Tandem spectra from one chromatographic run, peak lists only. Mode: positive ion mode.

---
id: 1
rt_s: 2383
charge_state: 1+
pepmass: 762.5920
mz_values: [184.0390, 185.0650, 186.0930]
intensity_values: [100, 22, 10]

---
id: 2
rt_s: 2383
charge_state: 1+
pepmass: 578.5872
mz_values: [68.9960, 71.0230, 81.0710, 82.9821, 95.0560, 97.0220, 109.0920, 111.0861, 123.1440, 135.0621, 151.1240, 152.9070, 167.1510, 248.1700, 412.3511, 495.7610, 523.8510, 537.8921]
intensity_values: [47, 89, 47, 99, 82, 100, 31, 49, 52, 45, 29, 38, 32, 34, 34, 45, 28, 50]

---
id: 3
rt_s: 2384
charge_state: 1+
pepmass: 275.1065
mz_values: [56.9650, 95.0230, 105.0670, 107.1321, 109.1180, 111.1010, 123.0530, 135.1560, 147.1000, 149.1810, 165.0900, 175.0161, 176.9950, 196.9890, 201.1990, 215.0670, 219.0500, 257.3160]
intensity_values: [17, 16, 100, 7, 11, 6, 30, 11, 11, 9, 11, 10, 7, 42, 8, 7, 8, 34]

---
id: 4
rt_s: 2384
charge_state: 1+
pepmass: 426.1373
mz_values: [56.9790, 58.8900, 70.9430, 84.1110, 101.0871, 159.0050, 228.9500, 230.9581, 246.9510, 271.0620, 288.8720, 326.2540, 349.0650, 355.9380, 356.7550, 383.9600, 397.8241, 409.0741]
intensity_values: [4, 5, 6, 4, 15, 3, 100, 6, 3, 70, 6, 3, 33, 55, 4, 28, 4, 8]

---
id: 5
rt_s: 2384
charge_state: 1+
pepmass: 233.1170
mz_values: [54.9750, 56.9340, 69.0590, 94.8970, 110.8751, 121.1331, 122.9901, 147.1420, 149.0650, 159.0300, 173.0780, 176.9910, 178.0540, 187.1961, 191.0070, 205.1010, 215.1820, 217.2401]
intensity_values: [21, 100, 21, 24, 21, 31, 24, 24, 30, 32, 20, 60, 27, 33, 48, 25, 33, 21]

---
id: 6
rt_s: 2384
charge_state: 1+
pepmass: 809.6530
mz_values: [86.0731, 146.8870, 184.0760, 185.0670, 604.4730, 626.5760, 750.6091, 809.6600]
intensity_values: [7, 6, 100, 16, 3, 19, 11, 12]

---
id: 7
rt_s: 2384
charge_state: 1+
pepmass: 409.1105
mz_values: [83.0500, 94.9911, 100.9710, 109.0990, 191.9760, 202.0921, 229.0170, 230.8290, 246.8141, 271.0651, 285.2590, 289.1020, 335.2220, 349.1780, 352.6710, 353.1100, 356.8520, 373.1381]
intensity_values: [4, 3, 5, 3, 3, 3, 100, 3, 8, 44, 3, 4, 4, 9, 9, 2, 4, 3]

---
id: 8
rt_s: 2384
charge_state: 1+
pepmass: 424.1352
mz_values: [57.0660, 57.9940, 70.9430, 98.9990, 101.0250, 133.1261, 239.1291, 346.1870, 352.1091, 352.6840, 353.8980, 370.8930, 377.3170, 377.9560, 381.3980, 381.8980, 406.3510, 407.4370]
intensity_values: [8, 3, 5, 100, 4, 12, 15, 4, 6, 6, 42, 4, 3, 4, 10, 6, 7, 4]

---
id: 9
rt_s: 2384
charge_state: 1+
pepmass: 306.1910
mz_values: [54.9160, 56.9260, 72.9581, 84.9821, 88.1250, 99.0670, 123.1110, 148.0460, 160.0670, 161.9551, 178.1910, 220.0900, 227.1690, 246.0280, 247.0161, 260.2281, 264.1471, 288.2010]
intensity_values: [5, 8, 11, 6, 22, 100, 5, 7, 5, 5, 5, 9, 6, 10, 5, 7, 6, 6]

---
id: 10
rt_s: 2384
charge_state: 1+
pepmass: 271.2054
mz_values: [54.9990, 56.9610, 69.0391, 70.9590, 81.0320, 83.1081, 88.0650, 94.9821, 97.0250, 99.1130, 121.1490, 123.0051, 129.9200, 142.0780, 147.0580, 197.2050, 229.1180, 253.1870]
intensity_values: [34, 49, 27, 28, 32, 32, 39, 30, 25, 26, 20, 22, 23, 100, 29, 21, 58, 21]

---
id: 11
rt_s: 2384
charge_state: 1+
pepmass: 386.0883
mz_values: [72.9740, 73.9640, 91.0511, 98.9840, 149.0260, 168.0350, 218.9690, 221.1620, 222.1470, 225.0430, 226.0840, 228.1121, 238.9730, 240.0670, 245.0860, 300.0521, 326.9810, 357.7510]
intensity_values: [8, 15, 14, 10, 13, 5, 12, 12, 24, 43, 41, 6, 9, 28, 13, 12, 6, 100]

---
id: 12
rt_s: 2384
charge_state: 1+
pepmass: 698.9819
mz_values: [148.9881, 166.9350, 221.1520, 222.0880, 225.0320, 226.1090, 238.8340, 239.2151, 240.0270, 295.2340, 296.1540, 298.9860, 299.2880, 300.0280, 369.1090, 370.0681, 532.9310, 634.8990]
intensity_values: [22, 28, 100, 34, 71, 30, 31, 50, 29, 65, 38, 34, 24, 33, 27, 30, 37, 40]

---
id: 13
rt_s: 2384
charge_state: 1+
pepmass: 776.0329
mz_values: [356.6820, 384.7680, 399.7310, 400.7721, 426.8240, 441.7720, 468.9290, 483.8430, 510.9710, 514.7900, 515.8480, 526.9240, 542.9120, 553.0460, 578.9650, 591.9960, 606.0281, 716.0491]
intensity_values: [20, 50, 15, 16, 59, 26, 52, 24, 100, 56, 14, 22, 60, 21, 54, 19, 44, 57]

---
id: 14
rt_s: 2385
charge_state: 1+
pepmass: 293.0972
mz_values: [58.9870, 68.9950, 71.0630, 101.0421, 123.0851, 131.0290, 135.0780, 148.9881, 181.0220, 190.8110, 193.1700, 196.9010, 209.0610, 214.9790, 233.0170, 237.1840, 247.1010, 257.2210]
intensity_values: [8, 6, 7, 62, 100, 7, 8, 22, 9, 4, 7, 9, 5, 4, 4, 14, 4, 6]

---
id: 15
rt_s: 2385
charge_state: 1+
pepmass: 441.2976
mz_values: [56.9410, 81.1090, 83.0701, 94.9411, 97.0670, 109.0410, 110.9611, 123.0291, 149.0440, 153.0560, 158.9640, 181.0551, 265.2440, 315.1460, 352.1111, 381.3100, 385.1981, 405.4870]
intensity_values: [12, 8, 12, 9, 10, 11, 10, 11, 10, 11, 33, 16, 22, 9, 100, 36, 11, 10]

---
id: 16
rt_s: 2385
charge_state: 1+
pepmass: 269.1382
mz_values: [54.9510, 55.9010, 56.9711, 68.9580, 70.9561, 81.0530, 87.9821, 95.1311, 99.0480, 100.0310, 109.0970, 123.1530, 158.0410, 168.1450, 196.0300, 213.8721, 227.9410, 252.2010]
intensity_values: [50, 12, 54, 12, 26, 18, 12, 9, 100, 52, 10, 9, 25, 9, 10, 10, 16, 18]

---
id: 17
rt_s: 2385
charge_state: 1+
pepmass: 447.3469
mz_values: [70.9990, 74.0980, 85.1081, 86.0460, 91.0410, 100.1300, 142.1120, 148.9910, 150.0350, 166.9400, 211.9591, 265.2700, 346.0361, 359.7531, 360.7000, 361.0700, 361.8790, 430.3511]
intensity_values: [26, 6, 17, 12, 21, 6, 7, 100, 25, 13, 5, 5, 5, 7, 7, 6, 66, 6]

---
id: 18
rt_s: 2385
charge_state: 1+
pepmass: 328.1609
mz_values: [57.0030, 73.0220, 81.0411, 91.1071, 95.1040, 98.9941, 111.1430, 153.0001, 171.2060, 220.9860, 225.0650, 226.9140, 232.8961, 234.0931, 238.2960, 239.0650, 252.1320, 310.2811]
intensity_values: [9, 6, 5, 8, 6, 23, 6, 8, 5, 84, 32, 10, 5, 5, 6, 100, 9, 4]

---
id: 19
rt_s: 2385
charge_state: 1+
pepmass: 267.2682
mz_values: [56.9181, 69.0731, 81.0420, 83.0510, 95.1230, 97.0691, 98.9940, 109.1210, 121.0910, 123.0820, 133.1610, 137.1140, 146.9860, 149.0860, 151.1730, 165.0670, 193.0161, 249.1790]
intensity_values: [100, 26, 17, 16, 32, 22, 16, 20, 21, 31, 15, 16, 17, 18, 18, 16, 19, 21]

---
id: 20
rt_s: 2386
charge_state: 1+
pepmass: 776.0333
mz_values: [401.7840, 428.7990, 443.7380, 469.9270, 470.8000, 474.8830, 485.8221, 511.7780, 513.0330, 517.0411, 523.8801, 544.8870, 554.9900, 566.8910, 581.0330, 593.9400, 607.9650, 717.9900]
intensity_values: [17, 49, 19, 18, 69, 18, 34, 23, 100, 22, 15, 52, 31, 16, 63, 16, 41, 48]

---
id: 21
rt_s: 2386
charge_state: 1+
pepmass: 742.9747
mz_values: [184.0170, 383.8990, 411.8450, 426.7510, 452.7751, 453.8260, 468.7500, 469.1631, 483.6971, 495.9850, 510.8581, 524.8030, 537.8650, 577.0200, 577.5541, 619.5671, 619.9330, 701.0670]
intensity_values: [51, 24, 44, 38, 15, 33, 23, 14, 22, 57, 69, 16, 100, 15, 18, 36, 49, 14]

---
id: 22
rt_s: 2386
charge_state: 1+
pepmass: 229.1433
mz_values: [55.0071, 56.9901, 66.9980, 68.9920, 81.0130, 88.0641, 100.1190, 105.1050, 108.0240, 109.1190, 114.0900, 115.0741, 123.0301, 142.0730, 145.0510, 150.9790, 183.1160, 210.9910]
intensity_values: [8, 4, 3, 18, 2, 10, 100, 4, 8, 4, 12, 11, 2, 3, 2, 6, 3, 2]

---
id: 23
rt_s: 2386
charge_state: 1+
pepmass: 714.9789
mz_values: [356.0430, 370.7630, 382.8441, 383.7820, 425.7931, 439.9170, 440.7110, 466.7440, 467.8460, 482.8690, 509.8920, 513.8610, 540.8000, 541.9270, 563.0471, 577.9950, 590.8850, 604.9941]
intensity_values: [23, 23, 19, 100, 95, 21, 50, 18, 74, 65, 98, 39, 23, 39, 15, 73, 30, 43]

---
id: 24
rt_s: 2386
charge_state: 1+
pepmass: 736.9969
mz_values: [184.0540, 385.7740, 399.8611, 427.0970, 441.0500, 441.6790, 442.0540, 468.7960, 483.7971, 510.8881, 511.8951, 525.8710, 552.9410, 584.9680, 619.8320, 620.1940, 658.7921, 659.3281]
intensity_values: [17, 34, 19, 19, 19, 18, 15, 36, 18, 63, 15, 19, 80, 27, 38, 23, 100, 33]

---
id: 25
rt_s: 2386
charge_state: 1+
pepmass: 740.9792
mz_values: [183.9660, 184.9600, 185.9860, 408.6730, 409.7041, 439.3260, 451.7211, 467.4590, 480.4101, 493.6920, 495.3651, 495.7870, 503.1000, 508.7310, 523.4481, 535.9440, 617.5820, 617.9550]
intensity_values: [100, 26, 33, 14, 16, 27, 36, 42, 13, 13, 30, 17, 15, 28, 42, 30, 32, 17]

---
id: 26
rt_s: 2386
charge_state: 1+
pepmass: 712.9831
mz_values: [353.8960, 382.0170, 396.8340, 423.6610, 424.0420, 439.0170, 464.9470, 465.9820, 480.7591, 495.4061, 507.8751, 511.6520, 540.0050, 560.8281, 561.1890, 576.0700, 589.0341, 602.9960]
intensity_values: [47, 40, 41, 35, 20, 22, 24, 40, 69, 27, 100, 19, 39, 23, 24, 49, 29, 81]

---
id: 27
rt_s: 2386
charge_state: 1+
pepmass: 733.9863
mz_values: [83.0411, 183.9350, 384.8650, 400.6771, 441.7660, 468.8590, 469.2090, 483.9580, 485.8350, 510.9530, 527.0641, 542.7360, 543.0510, 544.4611, 564.8000, 616.9440, 655.9460, 733.9940]
intensity_values: [13, 100, 16, 20, 21, 13, 17, 18, 12, 43, 17, 33, 12, 14, 14, 24, 13, 18]

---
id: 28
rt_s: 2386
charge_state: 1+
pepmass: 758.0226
mz_values: [73.0221, 86.0480, 148.9921, 167.0201, 184.0851, 221.1570, 225.0840, 238.9800, 281.0710, 299.0550, 354.9810, 359.0740, 384.7331, 415.0850, 426.8170, 429.0880, 503.1340, 552.9221]
intensity_values: [3, 4, 6, 6, 100, 6, 4, 5, 4, 32, 9, 13, 5, 9, 4, 7, 4, 4]

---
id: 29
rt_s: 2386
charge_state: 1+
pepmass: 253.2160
mz_values: [56.9691, 67.0521, 69.0160, 81.1140, 83.1080, 85.0520, 95.1020, 97.0500, 99.0510, 109.0541, 123.1370, 140.9970, 168.9360, 179.1801, 197.1270, 211.0860, 228.9410, 235.1160]
intensity_values: [71, 16, 29, 36, 17, 22, 38, 19, 75, 31, 34, 61, 17, 24, 100, 15, 47, 28]

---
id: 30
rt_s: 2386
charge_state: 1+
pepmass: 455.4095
mz_values: [56.9900, 70.9170, 83.0431, 85.0031, 96.9910, 149.1821, 167.0141, 184.9960, 202.1491, 203.1021, 231.1900, 240.8360, 255.0080, 355.9131, 356.7771, 386.0510, 419.3391, 437.3521]
intensity_values: [13, 17, 7, 11, 7, 17, 19, 7, 10, 11, 100, 8, 7, 10, 8, 10, 9, 10]

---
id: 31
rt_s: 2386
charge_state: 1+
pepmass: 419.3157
mz_values: [56.9710, 57.9980, 69.0601, 71.0361, 72.0040, 85.0121, 95.1030, 111.1281, 149.0350, 150.0560, 171.0511, 172.1070, 201.9801, 293.2791, 341.1501, 375.2630, 378.8791, 403.2821]
intensity_values: [64, 19, 15, 74, 20, 60, 16, 13, 63, 61, 100, 81, 13, 13, 15, 17, 14, 30]

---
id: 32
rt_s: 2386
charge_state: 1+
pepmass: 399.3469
mz_values: [56.9820, 71.0151, 85.1110, 88.1150, 101.1010, 129.0670, 147.0250, 199.0960, 220.9760, 239.1801, 249.1680, 267.1320, 277.2461, 295.2280, 356.6900, 357.2080, 358.6941, 372.9110]
intensity_values: [54, 33, 36, 61, 33, 26, 22, 27, 23, 41, 79, 84, 100, 52, 57, 30, 53, 59]

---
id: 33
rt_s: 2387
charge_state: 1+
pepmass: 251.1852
mz_values: [56.9870, 58.9741, 60.0020, 92.9840, 99.0670, 150.0261, 152.0860, 164.0870, 187.9640, 193.0841, 196.0670, 206.0740, 209.0931, 210.0180, 223.9361, 224.2700, 233.9960, 235.0540]
intensity_values: [66, 77, 28, 14, 17, 16, 9, 14, 9, 10, 51, 16, 14, 13, 16, 10, 50, 100]

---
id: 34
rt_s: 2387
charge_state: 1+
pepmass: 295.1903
mz_values: [57.0191, 73.0841, 91.1261, 149.0861, 161.1120, 175.1340, 221.1330, 224.9931, 227.0840, 249.2360, 277.1620]
intensity_values: [12, 21, 23, 2, 2, 3, 5, 100, 15, 3, 3]

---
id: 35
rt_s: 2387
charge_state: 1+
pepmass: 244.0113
mz_values: [56.9281, 69.0261, 73.0181, 83.0920, 85.0200, 107.0341, 108.9630, 112.0860, 113.9881, 129.9240, 157.9350, 159.9810, 163.0421, 186.0100, 188.0130, 198.0601, 216.0951, 226.2410]
intensity_values: [3, 3, 27, 100, 4, 4, 3, 6, 5, 3, 4, 13, 6, 5, 5, 4, 11, 4]

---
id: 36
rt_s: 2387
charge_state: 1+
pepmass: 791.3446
mz_values: [86.0280, 95.0800, 120.9500, 124.8641, 184.1510, 313.2000, 314.3060, 315.3311, 493.3491, 519.4530, 521.4200, 535.4570, 547.3290, 547.6561, 575.4960, 609.4460, 651.4330, 775.3630]
intensity_values: [3, 3, 5, 3, 100, 3, 17, 34, 5, 10, 13, 3, 4, 3, 6, 3, 4, 14]

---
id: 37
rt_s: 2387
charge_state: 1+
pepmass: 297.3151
mz_values: [54.9330, 56.9620, 68.9840, 70.9931, 73.0250, 81.0230, 82.9560, 91.0580, 95.0431, 97.0690, 111.0380, 135.0370, 225.0611, 226.0890, 227.0290, 228.9020, 281.1971, 283.0780]
intensity_values: [32, 40, 21, 17, 23, 21, 19, 23, 17, 21, 13, 12, 37, 19, 100, 13, 14, 18]

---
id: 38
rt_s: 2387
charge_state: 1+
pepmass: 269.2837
mz_values: [54.9141, 56.9671, 69.0510, 70.9750, 80.9611, 83.0810, 85.0550, 95.1321, 97.0721, 99.0431, 111.0591, 121.0600, 123.0451, 135.0901, 152.9640, 185.0011, 195.1310, 213.0590]
intensity_values: [30, 11, 7, 4, 5, 6, 4, 5, 5, 100, 3, 3, 3, 3, 3, 3, 4, 4]

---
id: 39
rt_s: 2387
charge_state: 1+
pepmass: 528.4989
mz_values: [85.0880, 86.0701, 104.1060, 184.0600, 346.3681, 452.1291, 511.4150]
intensity_values: [2, 4, 71, 100, 3, 3, 15]

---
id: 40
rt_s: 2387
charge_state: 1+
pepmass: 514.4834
mz_values: [70.9920, 88.0851, 100.1380, 205.8721, 214.9711, 356.6860, 384.8040, 398.8690, 399.2340, 400.0520, 401.3490, 426.6870, 430.0590, 441.6620, 443.2650, 458.4050, 472.8430, 496.3430]
intensity_values: [3, 100, 9, 3, 4, 27, 32, 7, 3, 7, 3, 11, 4, 3, 6, 3, 5, 4]

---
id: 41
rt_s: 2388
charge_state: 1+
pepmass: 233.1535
mz_values: [56.9411, 58.9370, 68.9781, 83.0430, 95.0220, 105.0261, 121.0670, 131.0280, 135.0020, 149.0540, 158.9371, 162.9651, 176.9471, 177.9890, 187.0240, 191.1161, 204.9240, 217.0680]
intensity_values: [100, 28, 32, 20, 30, 32, 23, 22, 21, 46, 40, 27, 33, 31, 25, 36, 23, 35]

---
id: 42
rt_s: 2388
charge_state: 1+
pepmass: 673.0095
mz_values: [352.9641, 380.6680, 381.0601, 386.1001, 395.6640, 396.9740, 422.6900, 423.1690, 437.8690, 464.9510, 479.9011, 503.8240, 506.9890, 521.6340, 522.0180, 548.9551, 580.7231, 581.1210]
intensity_values: [33, 62, 38, 15, 32, 14, 57, 27, 41, 60, 32, 12, 93, 14, 57, 100, 20, 21]

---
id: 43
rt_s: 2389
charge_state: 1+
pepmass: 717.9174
mz_values: [184.0670, 358.8340, 385.8260, 386.8350, 400.6780, 401.7210, 428.7780, 443.0391, 443.8300, 470.9270, 495.8940, 512.9760, 523.8560, 544.9440, 565.7870, 566.9370, 580.9490, 607.9250]
intensity_values: [46, 24, 18, 58, 16, 29, 72, 17, 26, 51, 23, 100, 36, 30, 20, 20, 40, 44]

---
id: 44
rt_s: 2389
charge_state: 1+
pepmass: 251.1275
mz_values: [56.9520, 58.8991, 95.0950, 98.9221, 107.0670, 117.0690, 120.0980, 121.1180, 148.9400, 152.0820, 153.0780, 162.9670, 175.0090, 177.0460, 195.1971, 205.2510, 209.1290, 233.0641]
intensity_values: [17, 100, 23, 34, 5, 6, 15, 6, 37, 4, 11, 4, 5, 5, 6, 6, 6, 18]

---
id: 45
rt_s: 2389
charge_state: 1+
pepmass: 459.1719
mz_values: [73.0190, 91.0340, 119.0190, 148.9361, 150.0010, 159.0181, 167.0121, 168.1311, 221.0470, 221.9840, 225.0710, 226.0691, 239.1240, 239.7760, 240.1260, 299.0770, 300.0370, 383.3020]
intensity_values: [30, 20, 24, 56, 29, 85, 61, 24, 53, 22, 100, 72, 67, 26, 24, 39, 60, 82]

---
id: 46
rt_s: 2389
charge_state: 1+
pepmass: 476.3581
mz_values: [72.9900, 90.9901, 149.0540, 167.0201, 221.1001, 225.0280, 227.0340, 239.0621, 281.0930, 284.9200, 294.7191, 295.1230, 299.0091, 313.0630, 339.1970, 355.0391, 369.1291, 381.3820]
intensity_values: [14, 11, 50, 51, 78, 87, 12, 100, 16, 7, 5, 82, 93, 15, 5, 13, 81, 27]

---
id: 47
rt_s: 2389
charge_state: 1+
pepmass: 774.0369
mz_values: [148.9370, 166.9710, 184.0730, 221.0980, 224.9830, 239.0890, 268.2870, 295.0251, 298.9680, 355.0061, 369.0221, 380.7261, 464.7890, 490.1700, 506.9531, 534.0100, 728.3480, 771.8130]
intensity_values: [21, 19, 35, 52, 81, 100, 34, 44, 65, 16, 36, 19, 20, 18, 28, 18, 30, 20]

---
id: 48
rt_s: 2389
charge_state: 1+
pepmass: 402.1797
mz_values: [99.0930, 100.0070, 128.9901, 148.9980, 167.0510, 171.1331, 185.1290, 221.0520, 222.0701, 225.0511, 226.0641, 239.1030, 239.9550, 295.0641, 296.0951, 299.0780, 299.9710, 313.9861]
intensity_values: [73, 36, 19, 23, 20, 29, 16, 34, 45, 92, 100, 46, 68, 20, 93, 15, 50, 23]

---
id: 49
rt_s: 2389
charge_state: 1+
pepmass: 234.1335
mz_values: [44.9150, 54.9081, 57.0000, 71.0300, 82.9280, 89.0220, 99.0570, 100.9501, 111.0420, 122.0050, 129.0500, 155.0170, 173.1210, 173.8491, 199.1260, 205.9870, 215.9011, 217.0160]
intensity_values: [18, 17, 11, 8, 17, 7, 6, 11, 32, 8, 7, 58, 100, 6, 12, 6, 6, 74]

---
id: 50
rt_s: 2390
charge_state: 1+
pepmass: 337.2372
mz_values: [56.9240, 59.0530, 71.0130, 81.0930, 87.0250, 95.1320, 100.9671, 109.1480, 121.0310, 148.9581, 175.0951, 219.0990, 221.0630, 231.1261, 239.0280, 249.1861, 277.1931, 319.1831]
intensity_values: [62, 38, 27, 35, 34, 35, 21, 24, 27, 19, 26, 24, 100, 28, 28, 81, 71, 23]

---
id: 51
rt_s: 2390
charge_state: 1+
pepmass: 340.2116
mz_values: [56.9900, 58.9681, 70.9941, 85.0010, 97.1181, 100.1070, 111.0281, 123.0470, 165.0060, 193.1360, 210.0710, 213.1990, 221.1581, 227.1980, 249.1230, 267.0950, 283.1720, 284.2941]
intensity_values: [76, 45, 47, 35, 35, 100, 57, 41, 70, 71, 57, 74, 63, 49, 58, 62, 41, 58]

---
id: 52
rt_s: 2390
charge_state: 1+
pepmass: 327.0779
mz_values: [57.0050, 69.0380, 73.0570, 85.0560, 90.9850, 98.8821, 111.0250, 149.1311, 154.0961, 221.1201, 225.0231, 225.8191, 230.0790, 233.0250, 234.0011, 239.0641, 241.9861, 250.9270]
intensity_values: [6, 5, 9, 7, 8, 23, 6, 4, 8, 90, 39, 4, 4, 8, 9, 100, 4, 6]

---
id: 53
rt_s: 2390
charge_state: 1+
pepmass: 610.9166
mz_values: [72.9640, 90.9660, 221.1210, 239.0130, 286.0591, 298.8241, 299.2891, 300.2330, 354.7310, 355.0851, 356.0301, 384.7180, 426.9650, 468.7990, 510.8140, 511.1250, 515.0910, 542.8281]
intensity_values: [15, 13, 7, 13, 10, 11, 7, 8, 7, 59, 100, 15, 6, 16, 14, 12, 7, 10]

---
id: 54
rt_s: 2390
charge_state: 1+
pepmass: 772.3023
mz_values: [97.1130, 148.9850, 166.9991, 184.0591, 221.0680, 225.0681, 226.9121, 239.0500, 268.3130, 294.1981, 295.0461, 298.9901, 355.0660, 369.0341, 464.9211, 489.8800, 506.7240, 538.8480]
intensity_values: [2, 5, 6, 100, 14, 19, 3, 22, 7, 2, 11, 16, 4, 7, 3, 5, 3, 2]

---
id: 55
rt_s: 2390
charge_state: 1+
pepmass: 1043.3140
mz_values: [356.8380, 384.7721, 399.7440, 410.8570, 426.7880, 440.7910, 441.9080, 442.9610, 468.8250, 483.9980, 510.9160, 520.6900, 525.7720, 526.1591, 551.7480, 553.0640, 584.9500, 699.2360]
intensity_values: [17, 40, 12, 9, 33, 12, 16, 12, 61, 19, 65, 9, 28, 25, 8, 100, 16, 10]

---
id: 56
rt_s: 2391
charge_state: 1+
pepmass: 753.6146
mz_values: [184.0040, 185.1221, 186.0811, 570.5891]
intensity_values: [100, 26, 12, 6]

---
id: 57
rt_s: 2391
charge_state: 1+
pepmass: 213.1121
mz_values: [54.9330, 56.8960, 68.9940, 70.9751, 81.0540, 83.0560, 95.1011, 97.0640, 107.1071, 109.0350, 111.0260, 121.0431, 125.9351, 138.9780, 157.0571, 171.1500, 185.0730, 195.0600]
intensity_values: [72, 86, 100, 35, 47, 46, 30, 42, 25, 35, 27, 21, 23, 25, 78, 42, 32, 21]

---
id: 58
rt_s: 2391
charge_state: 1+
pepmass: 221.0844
mz_values: [56.9900, 73.0390, 75.0240, 91.0980, 93.0470, 95.1130, 97.0870, 106.9461, 109.1351, 121.1320, 134.9750, 139.0411, 148.9861, 163.0590, 167.0201, 176.9621, 180.9971, 209.0210]
intensity_values: [6, 21, 8, 18, 12, 3, 3, 4, 4, 7, 3, 3, 100, 3, 6, 6, 4, 7]

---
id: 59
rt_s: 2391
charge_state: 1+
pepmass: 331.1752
mz_values: [56.9881, 70.9760, 81.0910, 83.0401, 85.0601, 91.0370, 95.0820, 97.0841, 98.9921, 108.0530, 109.0700, 123.0811, 135.1211, 226.9270, 229.0250, 271.1680, 312.9821, 313.3651]
intensity_values: [8, 6, 9, 4, 6, 9, 5, 5, 100, 11, 6, 9, 5, 5, 4, 10, 5, 7]

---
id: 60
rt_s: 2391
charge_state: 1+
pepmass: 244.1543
mz_values: [54.9571, 56.9861, 57.9940, 73.0081, 81.1100, 83.0510, 85.0541, 111.9900, 123.1210, 142.0290, 157.9650, 159.8781, 161.9391, 184.0070, 185.9971, 188.1060, 216.0351, 226.0591]
intensity_values: [69, 6, 4, 28, 4, 100, 4, 6, 4, 5, 3, 23, 4, 7, 4, 8, 7, 9]

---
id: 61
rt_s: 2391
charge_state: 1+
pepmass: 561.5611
mz_values: [66.9391, 69.0811, 71.0681, 81.0941, 83.0580, 84.9800, 97.0880, 109.0691, 111.1470, 125.1070, 135.1060, 139.0891, 149.0791, 163.0880, 219.1980, 225.2071, 237.1951, 265.1981]
intensity_values: [36, 34, 62, 65, 43, 46, 100, 54, 47, 33, 52, 34, 53, 30, 91, 25, 97, 30]

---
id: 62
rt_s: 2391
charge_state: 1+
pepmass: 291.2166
mz_values: [56.9771, 59.0480, 68.9910, 81.0310, 83.1020, 85.0701, 94.9450, 104.9311, 109.0900, 120.9940, 123.0591, 133.1461, 137.0490, 179.0650, 187.1270, 196.9610, 255.2390, 273.1201]
intensity_values: [41, 14, 14, 15, 17, 16, 26, 22, 17, 100, 22, 11, 15, 11, 13, 36, 17, 16]

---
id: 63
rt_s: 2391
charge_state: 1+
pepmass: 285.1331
mz_values: [56.9631, 62.9011, 69.0231, 71.0391, 81.0200, 82.9940, 88.0300, 89.0130, 99.0390, 109.0061, 142.0090, 143.0791, 144.0920, 145.0350, 161.0251, 197.0500, 267.2130, 268.9230]
intensity_values: [89, 33, 35, 38, 29, 32, 45, 32, 100, 37, 91, 54, 60, 29, 34, 26, 34, 71]

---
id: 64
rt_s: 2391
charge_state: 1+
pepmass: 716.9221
mz_values: [357.7110, 384.7971, 385.8360, 426.7430, 427.7080, 428.0460, 441.7610, 442.8660, 468.8630, 469.8560, 484.8540, 510.8950, 511.8120, 515.8301, 544.0361, 579.9540, 593.0260, 606.8850]
intensity_values: [20, 29, 62, 23, 40, 33, 17, 43, 25, 86, 30, 19, 100, 37, 27, 59, 40, 47]

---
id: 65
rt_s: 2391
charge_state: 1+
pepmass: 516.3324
mz_values: [85.0200, 88.0670, 89.0250, 102.0970, 119.0560, 127.0681, 135.0830, 155.1451, 184.2051, 203.0490, 327.2801, 355.2631, 369.2420, 383.0700, 405.1721, 415.1520, 422.2560, 498.3521]
intensity_values: [13, 5, 4, 100, 20, 18, 7, 4, 5, 5, 21, 48, 4, 5, 3, 10, 4, 5]

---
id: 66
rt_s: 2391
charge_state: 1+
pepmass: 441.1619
mz_values: [56.9280, 59.0060, 70.9331, 94.9280, 99.0470, 100.0500, 102.0190, 120.9560, 316.2641, 353.1810, 355.7130, 357.0570, 357.7411, 371.0370, 371.9020, 372.2370, 382.3720, 400.1620]
intensity_values: [16, 36, 16, 13, 100, 46, 27, 18, 14, 51, 17, 17, 34, 19, 69, 20, 48, 13]

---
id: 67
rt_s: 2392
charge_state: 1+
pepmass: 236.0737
mz_values: [44.9240, 55.9310, 56.9641, 57.9340, 77.0910, 88.9880, 94.9960, 102.1380, 104.1010, 105.0671, 109.1170, 133.0780, 135.0160, 141.0190, 159.1410, 179.0111, 180.0901, 218.9840]
intensity_values: [9, 18, 61, 12, 10, 7, 48, 9, 22, 10, 6, 14, 8, 52, 7, 13, 49, 100]

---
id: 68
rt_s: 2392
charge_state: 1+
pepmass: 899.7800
mz_values: [163.0650, 337.3040, 340.2191, 341.3730, 549.5031, 574.5110, 578.6680, 598.5990, 599.4720, 600.5610, 601.6160, 602.5161, 603.3740, 603.7280, 604.4980, 624.5630, 625.4141, 626.5540]
intensity_values: [28, 27, 28, 28, 26, 27, 32, 32, 45, 78, 59, 100, 38, 36, 59, 33, 32, 27]

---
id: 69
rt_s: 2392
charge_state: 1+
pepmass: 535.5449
mz_values: [56.9990, 68.9051, 71.0920, 81.0630, 83.0560, 85.0980, 95.0860, 97.0941, 123.1060, 135.0470, 139.0571, 143.1201, 149.0531, 153.0771, 167.1811, 219.2800, 237.2711, 494.0150]
intensity_values: [31, 32, 51, 39, 47, 26, 38, 60, 24, 44, 30, 22, 47, 21, 21, 100, 93, 19]

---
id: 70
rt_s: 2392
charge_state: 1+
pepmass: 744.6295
mz_values: [74.0591, 184.0370, 385.9271, 412.8530, 413.8260, 427.7240, 428.6551, 455.7020, 470.8011, 497.5930, 497.9240, 511.8351, 512.8140, 538.9920, 539.9200, 603.6191, 621.5370, 621.9520]
intensity_values: [90, 100, 5, 7, 9, 7, 6, 13, 8, 10, 16, 6, 26, 11, 41, 20, 7, 26]

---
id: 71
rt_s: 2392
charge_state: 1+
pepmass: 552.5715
mz_values: [71.0480, 149.0030, 166.9621, 221.0820, 223.0490, 224.9950, 226.9740, 237.1171, 239.1320, 241.0480, 296.9820, 356.9380, 371.1190, 427.0310, 440.1820, 468.9880, 496.3050, 510.8201]
intensity_values: [19, 29, 19, 49, 35, 43, 28, 22, 41, 34, 24, 21, 37, 49, 73, 25, 100, 22]

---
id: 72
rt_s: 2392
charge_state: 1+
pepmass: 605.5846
mz_values: [68.9310, 71.0790, 83.0851, 84.9750, 95.1241, 111.0430, 121.0950, 135.0331, 137.0850, 265.1291, 299.2560, 334.7821, 346.3950, 415.8931, 499.8470, 521.9440, 564.0480, 570.5621]
intensity_values: [14, 10, 8, 9, 23, 9, 8, 12, 5, 10, 93, 6, 100, 7, 9, 17, 11, 83]

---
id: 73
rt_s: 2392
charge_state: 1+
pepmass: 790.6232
mz_values: [70.9840, 86.1151, 86.8841, 184.1020, 185.0760, 186.0290, 466.7830, 607.4670, 731.4930, 731.9431]
intensity_values: [2, 5, 2, 100, 23, 9, 2, 2, 6, 3]

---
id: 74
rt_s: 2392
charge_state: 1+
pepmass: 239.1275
mz_values: [57.0231, 70.9961, 72.9631, 83.0411, 89.0790, 91.0940, 93.0640, 95.1031, 105.0240, 108.9691, 123.0231, 133.1050, 163.0520, 179.0210, 193.1570, 197.0291, 203.1190, 221.0880]
intensity_values: [24, 10, 14, 10, 36, 73, 9, 18, 36, 16, 19, 20, 12, 9, 13, 12, 10, 100]

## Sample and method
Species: Homo sapiens
Mass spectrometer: Orbitrap Eclipse
Preparation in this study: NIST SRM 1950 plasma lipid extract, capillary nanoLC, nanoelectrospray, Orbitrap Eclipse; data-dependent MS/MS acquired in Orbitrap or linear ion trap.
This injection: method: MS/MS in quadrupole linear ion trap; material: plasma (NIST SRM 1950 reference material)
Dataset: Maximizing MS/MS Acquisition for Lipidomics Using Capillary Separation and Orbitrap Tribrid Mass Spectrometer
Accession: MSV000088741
